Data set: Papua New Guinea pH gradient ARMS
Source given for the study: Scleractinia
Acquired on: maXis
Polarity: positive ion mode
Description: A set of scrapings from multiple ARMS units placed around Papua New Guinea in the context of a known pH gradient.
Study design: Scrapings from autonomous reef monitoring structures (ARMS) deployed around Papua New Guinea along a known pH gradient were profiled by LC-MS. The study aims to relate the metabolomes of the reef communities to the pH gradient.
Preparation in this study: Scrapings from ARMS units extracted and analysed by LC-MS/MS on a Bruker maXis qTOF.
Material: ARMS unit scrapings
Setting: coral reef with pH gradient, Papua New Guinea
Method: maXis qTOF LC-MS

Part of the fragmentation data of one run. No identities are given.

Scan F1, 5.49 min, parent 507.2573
strong (>30%): 507.2585
medium (5-30%): 137.1301
weak (<5%): 505.2760 460.0191 446.2426 424.3129 363.1952 362.2741 344.6598 261.1395 257.1477 211.1579 199.0853 173.1349 173.0982 167.0737 155.0244 113.0969

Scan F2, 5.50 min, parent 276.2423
strong (>30%): 276.2435 234.2199 192.1734
medium (5-30%): 236.2126 235.2245 233.1091 217.1686 185.1027 174.1364 150.1289 149.1191 147.1162 137.0250 133.1025 131.0829 105.0728 97.0873 95.0878

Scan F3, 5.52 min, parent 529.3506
strong (>30%): 529.3512
medium (5-30%): 527.3335
weak (<5%): 527.2520 526.5566 526.3237 510.3357 509.3298 357.1478 331.1244 328.0100 325.1169 255.1852 251.0186 194.1268 190.1430 183.0695 177.8006 147.1150

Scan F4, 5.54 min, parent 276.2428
strong (>30%): 234.2212 133.1025 119.0829
medium (5-30%): 257.1378 253.1134 235.2264 235.1922 233.1852 180.9484 140.0655 139.0029 131.0879 123.1124 109.0531 108.0392 107.0895 95.0856 94.0640

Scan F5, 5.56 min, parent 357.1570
strong (>30%): 327.1826 323.0656 316.1385 311.0661 298.1776 297.0995 283.0614 276.1362 270.0844 228.0595 179.0822 169.2005 166.0211 159.0819 143.0913 137.0600 130.9963 128.0632

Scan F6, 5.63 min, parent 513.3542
strong (>30%): 513.3539
medium (5-30%): 510.2982 495.3461 473.2503 429.2992 373.2456 345.2353 309.1411 301.1091 184.0740
weak (<5%): 511.2911 511.2787 413.2590 379.1088 371.0035 358.1669 199.9929 191.0957

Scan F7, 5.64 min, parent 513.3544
strong (>30%): 513.3553
medium (5-30%): 511.2824 510.2679 430.3082 429.2986 374.2409 373.2379 358.9773 346.2330 345.3055 345.2395 339.2195 213.1340 184.0697
weak (<5%): 447.2255 408.1564 275.1559 104.1101

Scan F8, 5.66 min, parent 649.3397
strong (>30%): 649.3425
medium (5-30%): 647.4352 646.4421 568.3587 545.3388 489.0432 413.0723 370.0185 358.2575 333.1840 331.1129 301.1778 198.1478 186.1029 167.0686 120.0881 112.0366 93.0706

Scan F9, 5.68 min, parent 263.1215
strong (>30%): 261.1311 177.0053
medium (5-30%): 222.1736 211.1082 201.1174 197.1297 184.1454 149.0953 149.0116 143.0393 142.0746 137.0576 132.0072 131.0281 130.9986 112.9951 107.0465 105.0662

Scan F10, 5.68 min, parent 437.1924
strong (>30%): 437.1919
medium (5-30%): 373.6840 338.1688 335.1599 314.0681 278.9985 268.2620 268.1742 263.1626 247.1488 223.1451 188.1067 179.0846 177.0397 175.1251 159.0768 155.0563 137.0925

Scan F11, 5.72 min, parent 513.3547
strong (>30%): 513.3572
medium (5-30%): 511.3301 511.2814 510.2836 497.3581 430.3034 427.2855 346.2388 345.2405 328.2483 261.1780 259.1729 200.0411 184.0687 123.0860
weak (<5%): 379.1888 295.2024 221.9371

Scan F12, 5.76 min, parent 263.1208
strong (>30%): 261.1309 158.9973 156.0382 149.0106 131.0014 105.0690
medium (5-30%): 225.0733 191.0221 160.0878 141.0284 135.1165 125.0501 124.1238 119.0851 119.0202 109.0257 98.9744 87.0435

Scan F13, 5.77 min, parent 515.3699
strong (>30%): 513.3564
medium (5-30%): 515.3698 512.3381 349.2678 345.2424 261.2259 243.2135 202.1239 184.0732 178.1700 159.1123 133.1028 104.1080
weak (<5%): 358.1534 262.2289 232.1201 200.0497 119.0841

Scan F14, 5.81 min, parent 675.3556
strong (>30%): 675.3599
medium (5-30%): 667.2332 513.3172 501.2228 443.0282 442.2034 408.7290 357.2021 340.1942 339.1841 335.0185 284.0332 244.1954 217.1544 215.1101 164.9104 149.1273 121.1026

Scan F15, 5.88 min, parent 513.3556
strong (>30%): 513.3569
medium (5-30%): 511.3362 511.2866 457.2316 429.2623 343.2227 161.1327 104.1087
weak (<5%): 474.7283 452.3485 345.2356 331.1028 259.1942 241.1940 213.1624 197.1271 175.1447 145.0994

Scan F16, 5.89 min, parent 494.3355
strong (>30%): 405.2620 236.1455 184.0732 104.1089
medium (5-30%): 406.2662 402.1446 389.2648 277.1523 277.1059 275.0128 260.2139 251.0944 241.0116 202.1463 185.0774 185.0417 159.1246 95.0859

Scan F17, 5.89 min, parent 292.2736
strong (>30%): 292.2736
medium (5-30%): 250.2531 222.0467 218.1201 217.1189 185.0460 180.1477 171.1164 163.1133 158.9654 148.0451 143.0894 126.1025 124.0061 121.1025 115.0544 107.0848 91.0601

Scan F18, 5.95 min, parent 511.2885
strong (>30%): 511.2881
medium (5-30%): 493.3305 427.2848 280.1731
weak (<5%): 453.3009 364.1086 343.1235 277.1741 260.1763 245.1783 243.2128 224.1091 219.1112 190.1674 186.0188 176.1191 160.0016 111.0802

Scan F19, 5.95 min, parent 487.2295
strong (>30%): 487.2288 427.2086 368.1833 367.1849 243.1392 235.2054 203.1057 197.0942 151.1091 149.0563 137.0599
medium (5-30%): 428.1995 397.1996 349.1855 337.1724 257.1454 255.1335 171.1161

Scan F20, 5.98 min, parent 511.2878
strong (>30%): 511.2904
medium (5-30%): 509.2851 427.2841 406.2736 359.1740 303.0428 297.1577 278.1369 273.1411 264.1321 245.0851 236.0658 220.9319 206.1269 157.0651 145.1008 133.1025 104.1082

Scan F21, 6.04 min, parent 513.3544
strong (>30%): 513.3538 511.3413
medium (5-30%): 493.3357 347.1722
weak (<5%): 511.6891 511.4520 494.3297 427.2866 353.1989 266.1392 265.0680 262.0793 254.1152 228.0581 192.0249 175.1385 164.1163 135.1146

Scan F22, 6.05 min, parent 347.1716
strong (>30%): 331.2617 303.2644 156.0380
medium (5-30%): 347.1721 345.2054 345.1278 332.2657 304.2620 293.0552 275.1515 266.1414 228.0556 206.1557 201.0067 165.1257 135.1154 121.1038 119.0839

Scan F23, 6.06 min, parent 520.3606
strong (>30%): 520.3678 184.0725
medium (5-30%): 505.2941 486.2187 477.2822 475.2012 451.2550 431.2811 394.7479 290.1362 226.0983 219.1728 189.0772 185.0742 162.1337 123.0794 104.1085 81.8810

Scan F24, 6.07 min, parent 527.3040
strong (>30%): 525.3206
medium (5-30%): 525.2544 471.2751 437.2721 407.2663 407.2422 257.1562 255.1367 243.1397 240.1142 231.1383 202.1660 189.0865 168.0770 163.0749 150.0674 137.0597 109.0987

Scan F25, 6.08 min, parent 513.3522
strong (>30%): 513.3562 511.3353
medium (5-30%): 439.2856 434.2722 377.2320 355.2307 345.2404 310.0850 261.1496 229.1698 217.1129 205.0797 187.0791 137.1229 137.0598
weak (<5%): 361.2553 347.2245 321.1725

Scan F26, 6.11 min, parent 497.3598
strong (>30%): 497.3625 329.2455
medium (5-30%): 478.3530 457.3275 449.1518 434.3720 413.3044 357.2419 330.2443 311.2216 274.1684 237.1494 236.1490 191.1007 185.0757 184.0747 134.0931 118.0495

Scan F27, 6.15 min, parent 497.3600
strong (>30%): 236.1483 184.0734
medium (5-30%): 497.3658 495.3117 494.2905 480.3652 478.3633 363.1841 329.2436 326.1992 313.2698 252.1326 168.0761 144.1020 134.0963 118.0500 117.0674 104.1056

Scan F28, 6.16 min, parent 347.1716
strong (>30%): 347.1713 345.2419 312.0648 311.0658 293.0518 275.1540 266.1453 228.0554 191.0290 156.0347 147.0283 126.0259
medium (5-30%): 331.2644 219.0512 203.0228 182.0324 177.0076 131.0020

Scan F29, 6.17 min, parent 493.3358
strong (>30%): 313.2730 239.2354 184.0751
medium (5-30%): 491.2724 454.2253 347.1804 329.2483 311.0602 275.1547 217.1101 168.0791 151.1512 142.9395 136.1181 109.1031 104.1083 97.1008 95.0832

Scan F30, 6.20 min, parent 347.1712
strong (>30%): 331.2645 289.1525 233.0897
medium (5-30%): 345.3115 345.2045 332.2621 311.0744 307.1615 304.1702 303.2654 290.1556 228.0689 227.0210 210.0459 205.1584 177.0253 156.0315 133.0992

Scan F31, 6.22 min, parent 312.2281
strong (>30%): 293.2065 98.9848
medium (5-30%): 294.2105 253.0751 223.1093 209.1262 201.1614 187.1497 186.0785 180.0979 175.1066 165.0632 157.0949 155.0834 153.0768 145.1006 119.0828 117.0667

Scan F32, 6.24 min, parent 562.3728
strong (>30%): 562.3750 377.2783 104.1088
medium (5-30%): 544.4286 487.2451 441.3613 407.2934 395.2874 382.1176 317.1581 305.1039 300.2083 298.2425 291.2146 248.0537 234.1097 133.1029 94.0369

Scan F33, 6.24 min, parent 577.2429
strong (>30%): 304.9911
medium (5-30%): 577.2458 306.9854 305.9951 142.9388
weak (<5%): 487.7812 455.7805 434.1992 375.1587 293.1882 293.0583 289.1497 233.1606 231.1441 211.1466 184.9482 167.0713 159.1194

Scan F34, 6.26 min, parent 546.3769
strong (>30%): 546.3822 184.0733
medium (5-30%): 544.8198 442.3119 441.2994 409.2478 392.1898 300.1433 272.1359 247.1429 243.1761 242.2810 236.1456 192.0717 191.1076 189.0826 141.0684 104.1094

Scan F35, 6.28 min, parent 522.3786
strong (>30%): 522.3813
medium (5-30%): 417.2988 236.1494 185.0786 184.0727
weak (<5%): 481.3454 434.2975 366.1022 330.1512 269.0390 265.2523 257.2401 248.2423 247.2319 197.0434 191.1847 121.0991 111.1225

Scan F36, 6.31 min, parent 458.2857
strong (>30%): 458.2875 331.1597 188.0652
medium (5-30%): 456.7682 456.2727 455.3142 416.2615 415.2518 349.1642 332.1603 309.1223 293.2074 215.1795 193.1180 157.1401 155.0045 125.1011 109.1011

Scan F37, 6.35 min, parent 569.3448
strong (>30%): 569.3457 567.3286 509.3223
medium (5-30%): 524.2798 511.3290 510.3296 508.3088 507.2979 482.2852 481.2945 465.3305 428.2293 426.2381 404.2141 323.1711 184.0729 178.1642 104.1096

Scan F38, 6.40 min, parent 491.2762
strong (>30%): 491.2750 132.1024
medium (5-30%): 489.3387 418.7020 407.1965 383.1534 362.4211 341.1801 315.1301 304.1661 277.2016 269.1397 223.1183 200.9566 184.0994 158.0618 126.0957 104.1074

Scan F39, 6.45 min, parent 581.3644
strong (>30%): 581.3657
medium (5-30%): 409.2403 355.3004 354.2708 353.2649 336.9009 325.2125 290.1410 267.1493 250.0016 248.9942 173.1324 168.0844 161.0638 142.9397 141.0898 128.0612 109.1011

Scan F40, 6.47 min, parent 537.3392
strong (>30%): 537.3397
medium (5-30%): 424.3248 407.2372 384.6785 371.2263 311.2047 301.1115 296.2530 294.1861 291.1608 248.9608 224.1126 221.9845 189.1209 168.0776 153.0901 133.1026 111.0427

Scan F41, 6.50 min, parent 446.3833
strong (>30%): 446.3834
medium (5-30%): 403.3905 386.0574 384.1866 379.1323 357.2681 332.2407 322.2041 321.1071 316.1031 308.8631 236.1507 190.1403 172.0365 144.0957 137.0600 131.0852 126.0935

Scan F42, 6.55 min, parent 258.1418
strong (>30%): 222.0411 205.0350 204.0312 165.9826 160.0435
medium (5-30%): 246.0493 240.0478 223.0802 223.0416 220.0591 220.0168 217.0517 208.1294 202.0554 178.0547 149.0252 134.0965 133.0339

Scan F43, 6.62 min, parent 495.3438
strong (>30%): 495.3457 411.2875 327.2290
medium (5-30%): 493.3059 477.3298 419.1704 412.2906 409.2867 393.2699 355.2238 345.2407 329.2393 328.2317 258.1593 187.1074
weak (<5%): 492.2917 356.2230 123.1177

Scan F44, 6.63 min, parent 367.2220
strong (>30%): 365.2695 348.2603 347.2569
medium (5-30%): 255.0105 253.0882 230.0867 203.1747 200.8891 188.1342 178.0927 172.0477 146.0590 131.0866 119.0881 109.1017 107.0855 107.0528 97.0698

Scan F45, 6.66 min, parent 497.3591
strong (>30%): 497.3613 495.3393
medium (5-30%): 455.3081 413.3023 363.1887 355.2181 346.2420 345.2388 329.2471 327.2308 315.2816 313.2738 240.2402 236.1466 191.1021 184.0720 124.9987 104.1078

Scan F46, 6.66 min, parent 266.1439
strong (>30%): 156.0378 147.0299 131.0006
medium (5-30%): 264.2358 239.1676 215.1464 209.1065 203.0256 187.0956 171.1165 163.0778 149.0092 141.0660 134.9966 132.0247 125.0099 98.9837 97.0991

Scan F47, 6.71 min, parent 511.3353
strong (>30%): 511.3394 509.3217 339.2924
medium (5-30%): 494.3364 493.3281 491.3140 449.2638 437.1764 373.2345 364.8085 309.1956 287.1674 279.1138 275.1607 273.1375 201.1600 169.0867 168.0773

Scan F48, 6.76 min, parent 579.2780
strong (>30%): 309.1163
medium (5-30%): 327.1272 313.1127 311.1149 310.1190
weak (<5%): 577.4029 576.2888 542.3295 329.1328 328.1277 326.1118 315.1303 309.2627 308.2582 293.1429 281.1204 169.1015 160.9904

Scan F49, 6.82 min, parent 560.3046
strong (>30%): 327.1264 309.1164
medium (5-30%): 331.1247 329.3183 312.1325 311.1302 310.1203 291.1376 289.1512 271.1650 235.1461 211.1440 185.0948 184.1133 169.1032 141.0675 130.0711 117.0698

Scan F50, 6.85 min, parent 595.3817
strong (>30%): 595.3781
medium (5-30%): 535.2916 510.3283 509.3287 461.0514 411.6864 355.2206 341.2020 338.2162 309.1091 303.1395 278.1964 265.0091 261.0199 239.0687 162.0726 155.0884 121.0957

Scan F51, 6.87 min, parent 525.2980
strong (>30%): 525.3043 523.2867 481.3280 468.3167 467.3160
medium (5-30%): 346.2204 307.1657 276.1955 236.9382 218.1200 217.1160 199.0457 184.0665 174.0918 155.0911 151.0360 124.1103 121.0827

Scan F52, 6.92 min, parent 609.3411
strong (>30%): 609.3398 549.3223 489.2997 341.2064 315.1335 279.0971
medium (5-30%): 550.3148 536.8951 510.3204 433.2128 355.2205 349.2704 317.1545 275.1509 227.1734 154.9397 154.1308 142.9392

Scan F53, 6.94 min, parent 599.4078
strong (>30%): 597.3719
medium (5-30%): 555.2554 537.3494 409.3197 400.1233 367.2105 343.2012 343.0906 341.1911 330.7187 317.1743 309.2232 292.1869 264.1837 259.1576 221.1404 167.1060 149.0929

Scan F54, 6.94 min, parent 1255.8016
strong (>30%): 640.4038 639.4021
medium (5-30%): 1242.9299 1201.9761 1099.5486 957.3005 937.6249 893.2985 823.4956 707.2590 645.3148 641.3911 639.5140 547.3024 524.2935 450.2614 362.9289 243.9429

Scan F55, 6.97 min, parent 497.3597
strong (>30%): 497.3614
medium (5-30%): 495.3444 345.2434 329.2440 245.1492
weak (<5%): 455.3094 353.2285 329.2021 327.2281 319.1569 283.2014 260.1746 180.1328 169.0840 168.0769 141.0942 115.0884 107.0465

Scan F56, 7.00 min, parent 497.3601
strong (>30%): 497.3596 495.3419
medium (5-30%): 455.2737 442.3861 430.2992 411.0767 363.1940 343.2212 331.1601 329.2000 327.2372 321.9678 244.0329 195.0922 184.0669 168.0767 162.1105 119.0849

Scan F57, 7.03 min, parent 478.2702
strong (>30%): 442.2932
medium (5-30%): 478.2710 460.3428 451.2053 443.2965 435.1873 415.1805 341.2207 272.1455 58.9089
weak (<5%): 452.2486 399.1090 379.4113 238.1989 231.1262 190.0195 161.1317 109.1051

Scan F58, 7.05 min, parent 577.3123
strong (>30%): 577.3133 458.2693 457.2683
medium (5-30%): 574.5491 518.2947 517.2938 497.3571 497.2270 458.3849 422.2199 406.1452 327.2391 302.2118 263.0529 184.0721 175.1542 173.1320 97.0401

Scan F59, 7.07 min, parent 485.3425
strong (>30%): 485.3426
medium (5-30%): 468.3062 460.2061 441.2321 417.2171 373.0957 337.6567 307.1551 295.0687 259.9248 223.1172 209.1322 202.0669 192.0550 184.0590 157.1050 150.1275 144.1148

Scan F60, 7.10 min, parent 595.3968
strong (>30%): 595.3973
medium (5-30%): 593.3125
weak (<5%): 552.2698 533.2877 521.9271 490.7269 473.2247 353.2171 353.1872 345.1805 315.9970 306.2108 288.9271 264.1225 251.0091 189.1236 185.1366 159.0894

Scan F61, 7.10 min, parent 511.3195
strong (>30%): 509.3253 236.1460 137.0593
medium (5-30%): 495.3286 491.3201 469.2630 434.1625 405.1313 394.8663 385.1902 368.2184 364.1906 307.1196 306.1306 295.1030 229.1197 171.1164 138.0665

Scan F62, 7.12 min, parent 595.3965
strong (>30%): 595.4011 593.3084
medium (5-30%): 533.2794 475.2793 320.1711 318.1469 317.1505 305.2112
weak (<5%): 593.4294 353.2360 345.1400 326.1459 325.2105 321.2388 319.2248 288.1835 275.2043 207.1112

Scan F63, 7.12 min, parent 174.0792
strong (>30%): 128.0600
medium (5-30%): 161.0737 159.0136 151.0532 150.0155 142.0700 136.9832 130.9691 130.0757 129.0692 127.0496 119.0179 115.0540 114.0576 108.0248 105.0699 105.0002 97.9678

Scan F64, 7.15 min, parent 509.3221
strong (>30%): 509.3239
medium (5-30%): 507.3106 361.2309 221.0721
weak (<5%): 500.3803 492.3134 330.2414 319.1740 297.1436 263.1208 231.0960 214.1672 207.1054 192.1406 192.1130 175.0463 109.1015 109.0594

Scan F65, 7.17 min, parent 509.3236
strong (>30%): 509.3256
medium (5-30%): 507.3025 491.3149 465.3379 297.1505
weak (<5%): 441.3304 357.2415 356.1958 327.2533 275.1642 269.2148 265.1453 265.0073 251.0183 209.0170 168.0761 140.0677 119.0785

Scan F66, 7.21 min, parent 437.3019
strong (>30%): 437.3024
medium (5-30%): 435.2556 369.7670 367.2313 332.1287 311.2394 291.1848 288.7380 265.1782 196.1310 148.1082
weak (<5%): 433.2014 315.0852 256.2452 197.1306 179.0875 171.1113 132.9673

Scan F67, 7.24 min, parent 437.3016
strong (>30%): 437.3047
medium (5-30%): 435.2453 408.2375 398.2672 393.2819 367.2353 346.3091 313.1499 218.1111 183.0775 173.0953 171.1134 166.0852 158.1144 147.1311 120.0796 112.9930 105.0688

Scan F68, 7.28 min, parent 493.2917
strong (>30%): 493.2933
medium (5-30%): 491.3102 490.3787 475.3332 451.2747 411.3438 382.1840 380.1910 376.2361 359.1485 313.2190 297.1779 290.0344 281.1489 236.9719 229.0132 171.0799 92.0541

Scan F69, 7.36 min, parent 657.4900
strong (>30%): 657.4889
medium (5-30%): 655.4598 655.4193 655.0931 654.2599 643.3813 642.5134 598.1916 459.9977 407.2255 313.2616 307.1451 303.1507 301.2237 297.1719 294.9427 193.0922 123.9774

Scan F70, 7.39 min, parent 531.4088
strong (>30%): 531.4092
medium (5-30%): 529.3842 495.3447 473.2073 458.6919 426.3810 411.1839 340.0564 291.2354 262.9248 256.2068 215.1790 199.9900 194.9980 192.9414 173.2158 127.1124 119.0916

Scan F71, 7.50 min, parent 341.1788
strong (>30%): 341.1769
medium (5-30%): 282.2777 272.1099 241.0753 233.0862 231.0661 223.0626 202.0572 197.0464 193.0535 183.0759 183.0309 179.0344 173.1376 165.0238 161.1298 151.0461 105.0069

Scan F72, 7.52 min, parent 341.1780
strong (>30%): 341.1772 249.0804 211.0610 167.0384
medium (5-30%): 323.1413 303.1473 261.1107 244.1126 243.0926 238.1041 225.0583 189.1019 183.0356 163.0424 151.0035 134.1357 105.0744 105.0015

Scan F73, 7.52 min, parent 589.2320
strong (>30%): 508.3152 507.3091
medium (5-30%): 573.5107 509.3154 439.2462 389.3047 347.1929 317.1747 289.1387
weak (<5%): 587.3843 587.2425 505.2969 463.3224 440.2451 335.1872 323.1967 303.2400 146.9866

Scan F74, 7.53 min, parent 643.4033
strong (>30%): 342.1860 341.1765
medium (5-30%): 641.3912 626.4318 519.3622 377.2172 357.2014 347.1941 345.1761 332.2261 323.1985 313.1349 311.1518 254.9790 178.1647 163.1161 110.1032 107.0817
